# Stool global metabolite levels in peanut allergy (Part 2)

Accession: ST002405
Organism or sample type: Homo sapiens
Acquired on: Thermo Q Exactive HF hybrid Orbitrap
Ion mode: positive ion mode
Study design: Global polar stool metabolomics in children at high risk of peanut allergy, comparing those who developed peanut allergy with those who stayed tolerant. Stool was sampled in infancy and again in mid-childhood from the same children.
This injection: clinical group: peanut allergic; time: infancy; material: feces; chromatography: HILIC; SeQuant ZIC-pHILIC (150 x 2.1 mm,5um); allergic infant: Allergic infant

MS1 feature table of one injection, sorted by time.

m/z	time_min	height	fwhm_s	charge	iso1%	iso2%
261.109	10.22	2.6e5	13	-	-	-
351.126	10.22	2.6e5	19	-	-	-
282.117	10.22	2.3e5	23	-	-	-
286.130	10.22	1.9e5	9	-	-	-
330.128	10.22	1.7e5	12	-	-	-
143.082	10.22	1.5e5	12	-	-	-
294.117	10.22	1.3e5	53	-	-	-
188.092	10.22	1.2e5	14	-	-	-
214.072	10.24	2.2e5	11	-	-	-
105.068	10.24	1.7e5	12	-	-	-
214.090	10.24	1.5e5	12	-	-	-
146.087	10.27	6.1e5	16	-	-	-
218.101	10.27	3.5e5	10	-	-	-
135.056	10.27	2.5e5	10	-	-	-
246.182	10.27	2.4e5	14	-	-	-
112.040	10.27	2.3e5	13	-	-	-
145.098	10.27	1.8e5	13	-	-	-
131.046	10.29	7.7e5	10	-	-	-
186.077	10.29	5.5e5	18	-	-	-
309.128	10.29	4.0e5	16	-	-	-
84.045	10.29	3.8e5	14	-	-	-
248.114	10.29	2.9e5	32	-	-	-
104.052	10.29	2.8e5	16	-	-	-
395.164	10.29	2.7e5	12	-	-	-
395.168	10.29	2.4e5	12	-	-	-
206.091	10.29	2.0e5	13	-	-	-
123.041	10.29	1.9e5	22	-	-	-
181.061	10.29	1.4e5	13	-	-	-
273.107	10.29	1.3e5	16	-	-	-
302.088	10.31	6.5e5	15	1	13	-
314.083	10.31	5.7e5	13	1	11	-
226.068	10.31	5.5e5	17	-	-	-
218.103	10.31	5.3e5	16	-	-	-
314.086	10.31	4.9e5	16	1	13	-
259.100	10.31	4.7e5	17	1	17	-
309.131	10.31	3.8e5	16	-	-	-
234.096	10.31	3.4e5	36	-	-	-
206.102	10.31	3.1e5	19	-	-	-
144.983	10.31	2.5e5	8	-	-	-
204.035	10.31	2.4e5	13	-	-	-
